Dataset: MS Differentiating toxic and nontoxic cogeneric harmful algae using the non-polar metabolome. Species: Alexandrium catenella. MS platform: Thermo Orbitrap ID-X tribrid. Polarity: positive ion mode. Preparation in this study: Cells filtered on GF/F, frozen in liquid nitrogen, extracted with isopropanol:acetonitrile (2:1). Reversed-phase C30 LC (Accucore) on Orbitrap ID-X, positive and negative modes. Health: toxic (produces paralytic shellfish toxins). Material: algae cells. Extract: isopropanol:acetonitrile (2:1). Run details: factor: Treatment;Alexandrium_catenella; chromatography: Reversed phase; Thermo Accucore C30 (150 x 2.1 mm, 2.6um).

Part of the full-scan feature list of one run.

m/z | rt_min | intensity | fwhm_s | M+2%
1648.368 | 7.82 | 8.2e5 | 4 | 67
797.663 | 7.83 | 3.4e6 | 5 | 17
1090.880 | 7.83 | 2.2e6 | 4 | -
1104.896 | 7.83 | 1.8e6 | 3 | 35
492.405 | 7.83 | 1.3e6 | 7 | -
1160.885 | 7.83 | 1.2e6 | 6 | -
1573.341 | 7.83 | 4.3e5 | 3 | -
478.389 | 7.84 | 3.7e6 | 6 | -
1025.757 | 7.84 | 1.9e6 | 3 | -
1046.817 | 7.84 | 1.1e6 | 3 | -
874.785 | 7.84 | 9.2e5 | 3 | -
1599.439 | 7.84 | 6.5e5 | 3 | -
928.776 | 7.84 | 4.6e5 | 3 | -
946.785 | 7.85 | 3.6e6 | 2 | 25
1148.864 | 7.85 | 8.1e5 | 2 | -
925.726 | 7.85 | 7.6e5 | 3 | -
1005.868 | 7.85 | 5.4e5 | 2 | -
1532.123 | 7.85 | 5.3e5 | 3 | -
1558.137 | 7.85 | 4.5e5 | 4 | -
932.770 | 7.86 | 4.0e6 | 3 | 23
906.754 | 7.86 | 3.6e6 | 3 | 17
975.741 | 7.86 | 1.5e6 | 3 | -
1067.883 | 7.86 | 1.2e6 | 3 | -
1447.038 | 7.86 | 1.1e6 | 3 | 43
866.781 | 7.86 | 1.1e6 | 3 | -
991.852 | 7.86 | 1.0e6 | 3 | -
458.421 | 7.86 | 4.3e5 | 3 | -
1674.382 | 7.86 | 3.9e5 | 4 | -
1040.864 | 7.87 | 3.4e6 | 3 | 26
849.694 | 7.87 | 3.3e6 | 3 | 21
1054.880 | 7.87 | 2.0e6 | 3 | 32
892.797 | 7.87 | 1.8e6 | 4 | -
1080.896 | 7.87 | 9.6e5 | 3 | -
684.650 | 7.87 | 6.2e5 | 2 | -
976.833 | 7.87 | 4.7e5 | 4 | -
872.770 | 7.88 | 4.1e6 | 3 | -
1848.510 | 7.88 | 2.1e6 | 3 | -
823.679 | 7.88 | 1.8e6 | 5 | -
1726.412 | 7.88 | 1.6e6 | 7 | 54
900.801 | 7.88 | 1.3e6 | 4 | -
1822.494 | 7.88 | 1.1e6 | 3 | -
1874.525 | 7.88 | 7.2e5 | 2 | -
1073.836 | 7.88 | 7.1e5 | 4 | -
1824.508 | 7.88 | 6.7e5 | 2 | -
1593.398 | 7.88 | 4.1e5 | 2 | -
967.697 | 7.88 | 3.9e5 | 2 | -
1672.444 | 7.89 | 3.6e6 | 5 | 25
1645.428 | 7.89 | 2.7e6 | 4 | -
951.820 | 7.89 | 2.5e6 | 7 | -
935.781 | 7.89 | 1.5e6 | 4 | -
1620.416 | 7.89 | 1.3e6 | 4 | -
873.756 | 7.90 | 7.8e5 | 4 | -
1700.399 | 7.91 | 1.7e6 | 3 | -
936.801 | 7.91 | 1.5e6 | 5 | -
545.457 | 7.91 | 1.1e6 | 5 | -
902.414 | 7.91 | 6.5e5 | 6 | -
549.488 | 7.92 | 3.8e6 | 4 | -
950.817 | 7.92 | 3.4e6 | 7 | -
1778.438 | 7.92 | 2.1e6 | 8 | -
877.728 | 7.92 | 8.4e5 | 6 | -
887.193 | 7.92 | 6.9e5 | 4 | -
924.801 | 7.92 | 1.7e6 | 5 | -
824.682 | 7.92 | 1.2e6 | 6 | -
856.739 | 7.92 | 1.0e6 | 7 | -
1851.164 | 7.92 | 8.8e5 | 4 | -
1693.429 | 7.93 | 2.3e6 | 4 | -
1513.463 | 7.93 | 1.5e6 | 4 | 49
902.719 | 7.93 | 1.3e6 | 6 | -
595.472 | 7.93 | 1.2e6 | 6 | -
937.805 | 7.93 | 7.3e5 | 8 | -
523.472 | 7.94 | 1.7e6 | 4 | -
910.786 | 7.94 | 9.3e5 | 8 | -
910.769 | 7.94 | 6.4e5 | 4 | -
173.448 | 7.95 | 2.8e6 | 6 | -
1750.415 | 7.95 | 2.2e6 | 6 | 90
780.708 | 7.95 | 1.7e6 | 5 | -
1725.403 | 7.95 | 1.4e6 | 3 | -
1779.442 | 7.95 | 1.0e6 | 3 | -
1675.459 | 7.95 | 9.6e5 | 7 | -
830.724 | 7.95 | 4.7e5 | 3 | -
1776.431 | 7.96 | 2.6e6 | 7 | -
901.716 | 7.96 | 2.4e6 | 8 | -
790.765 | 7.96 | 2.1e6 | 4 | -
955.794 | 7.96 | 1.2e6 | 4 | -
968.770 | 7.96 | 1.1e6 | 6 | -
766.650 | 7.96 | 1.0e6 | 4 | -
764.750 | 7.96 | 8.7e5 | 4 | -
1823.505 | 7.97 | 2.4e6 | 3 | 83
686.612 | 7.97 | 7.4e5 | 3 | -
1802.446 | 7.97 | 7.3e5 | 3 | -
850.787 | 7.97 | 7.0e5 | 3 | -
1030.880 | 7.98 | 3.5e6 | 3 | 23
1174.880 | 7.98 | 2.6e6 | 3 | 44
1848.510 | 7.98 | 1.3e6 | 2 | 109
954.791 | 7.98 | 1.2e6 | 5 | -
1822.493 | 7.98 | 1.0e6 | 3 | -
1098.848 | 7.98 | 1.0e6 | 4 | -
1874.524 | 7.98 | 9.6e5 | 3 | -
1163.904 | 7.98 | 8.4e5 | 3 | -
536.438 | 7.98 | 7.0e5 | 4 | -
754.692 | 7.98 | 5.9e5 | 4 | -
962.817 | 7.98 | 4.6e5 | 4 | -
949.795 | 7.99 | 3.0e6 | 4 | -
1040.864 | 7.99 | 2.8e6 | 4 | 31
1054.880 | 7.99 | 1.5e6 | 3 | -
877.870 | 7.99 | 1.3e6 | 4 | -
1099.852 | 7.99 | 1.1e6 | 3 | -
392.288 | 7.99 | 1.0e6 | 12 | -
976.832 | 7.99 | 1.0e6 | 2 | -
1162.901 | 7.99 | 6.5e5 | 5 | -
767.654 | 7.99 | 6.1e5 | 4 | -
1828.460 | 7.99 | 5.0e5 | 3 | -
959.789 | 7.99 | 4.6e5 | 3 | -
951.741 | 8.00 | 2.2e6 | 4 | -
975.741 | 8.00 | 1.7e6 | 3 | 24
1186.901 | 8.00 | 1.1e6 | 7 | -
932.770 | 8.00 | 1.0e6 | 4 | -
974.817 | 8.00 | 9.2e5 | 4 | -
492.405 | 8.01 | 1.6e6 | 7 | -
998.818 | 8.01 | 1.1e6 | 3 | -
279.159 | 8.01 | 6.4e5 | 6 | -
478.389 | 8.02 | 4.1e6 | 6 | -
1805.464 | 8.02 | 5.8e5 | 4 | -
1801.513 | 8.03 | 9.9e5 | 4 | -
927.821 | 8.03 | 8.9e5 | 4 | -
1780.457 | 8.03 | 5.7e5 | 3 | -
1749.488 | 8.03 | 3.8e6 | 4 | 74
924.802 | 8.03 | 3.7e6 | 3 | -
882.755 | 8.03 | 3.0e6 | 5 | 21
1725.482 | 8.03 | 2.2e6 | 2 | -
1776.508 | 8.03 | 2.1e6 | 3 | -
1729.434 | 8.03 | 9.9e5 | 3 | -
1754.444 | 8.03 | 9.3e5 | 3 | 59
1025.827 | 8.03 | 6.0e5 | 4 | -
943.697 | 8.03 | 5.5e5 | 3 | -
917.700 | 8.03 | 4.1e5 | 3 | -
934.786 | 8.04 | 4.1e6 | 4 | 23
928.833 | 8.04 | 4.0e6 | 4 | 18
849.695 | 8.04 | 2.5e6 | 3 | -
832.739 | 8.04 | 2.0e6 | 6 | -
806.723 | 8.04 | 1.7e6 | 7 | -
856.739 | 8.04 | 6.7e5 | 3 | -
969.713 | 8.04 | 5.8e5 | 2 | -
1150.880 | 8.05 | 4.1e6 | 4 | 48
1188.916 | 8.05 | 9.0e5 | 8 | 38
1205.851 | 8.05 | 6.8e5 | 3 | -
1092.896 | 8.05 | 5.0e5 | 2 | -
852.765 | 8.06 | 1.3e6 | 4 | -
956.807 | 8.06 | 1.3e6 | 4 | -
1652.400 | 8.06 | 1.3e6 | 3 | 50
1678.415 | 8.06 | 1.0e6 | 6 | -
1270.974 | 8.06 | 9.5e5 | 3 | -
876.802 | 8.06 | 7.2e5 | 4 | -
1702.415 | 8.06 | 6.4e5 | 4 | 95
1586.481 | 8.06 | 6.3e5 | 4 | -
1500.125 | 8.06 | 3.9e5 | 3 | -
1621.429 | 8.07 | 3.6e6 | 3 | -
1697.460 | 8.07 | 2.6e6 | 5 | -
1671.445 | 8.07 | 1.5e6 | 4 | -
1595.413 | 8.07 | 9.2e5 | 3 | -
1979.590 | 8.07 | 6.6e5 | 4 | -
1627.387 | 8.07 | 6.6e5 | 3 | -
1286.996 | 8.07 | 4.4e5 | 3 | -
1112.885 | 8.07 | 3.9e5 | 6 | -
1185.000 | 8.08 | 9.7e5 | 5 | -
1086.869 | 8.08 | 5.7e5 | 7 | -
834.749 | 8.08 | 5.3e5 | 7 | -
837.774 | 8.09 | 1.2e6 | 4 | -
867.666 | 8.09 | 6.2e5 | 4 | -
808.739 | 8.09 | 5.8e5 | 8 | -
835.750 | 8.10 | 1.6e6 | 4 | -
836.770 | 8.10 | 1.3e6 | 4 | -
1602.384 | 8.10 | 1.2e6 | 4 | -
1066.880 | 8.10 | 6.4e5 | 4 | -
521.457 | 8.10 | 3.9e5 | 5 | -
852.802 | 8.11 | 4.1e6 | 5 | -
850.786 | 8.11 | 3.9e6 | 5 | -
773.663 | 8.11 | 2.1e6 | 4 | -
1519.382 | 8.11 | 1.9e6 | 3 | 61
777.697 | 8.11 | 7.2e5 | 3 | -
853.805 | 8.12 | 3.7e6 | 5 | -
1550.353 | 8.12 | 3.2e6 | 4 | 56
881.827 | 8.12 | 1.5e6 | 5 | -
1475.069 | 8.12 | 1.2e6 | 7 | 61
523.472 | 8.12 | 1.0e6 | 5 | -
1629.402 | 8.13 | 1.5e6 | 2 | -
1628.400 | 8.13 | 8.6e5 | 3 | -
338.342 | 8.13 | 5.3e5 | 15 | -
1482.272 | 8.14 | 3.2e6 | 3 | 52
1680.424 | 8.14 | 7.7e5 | 4 | -
1456.257 | 8.14 | 7.6e5 | 3 | -
1024.833 | 8.15 | 2.6e6 | 6 | 32
892.824 | 8.15 | 1.7e6 | 9 | -
773.716 | 8.15 | 1.4e6 | 6 | -
547.472 | 8.15 | 9.9e5 | 6 | -
854.759 | 8.15 | 6.5e5 | 3 | -
1825.508 | 8.15 | 4.7e5 | 6 | -
1650.462 | 8.15 | 3.1e6 | 4 | 29
940.833 | 8.15 | 3.0e6 | 6 | -
1553.348 | 8.15 | 2.8e6 | 4 | 82
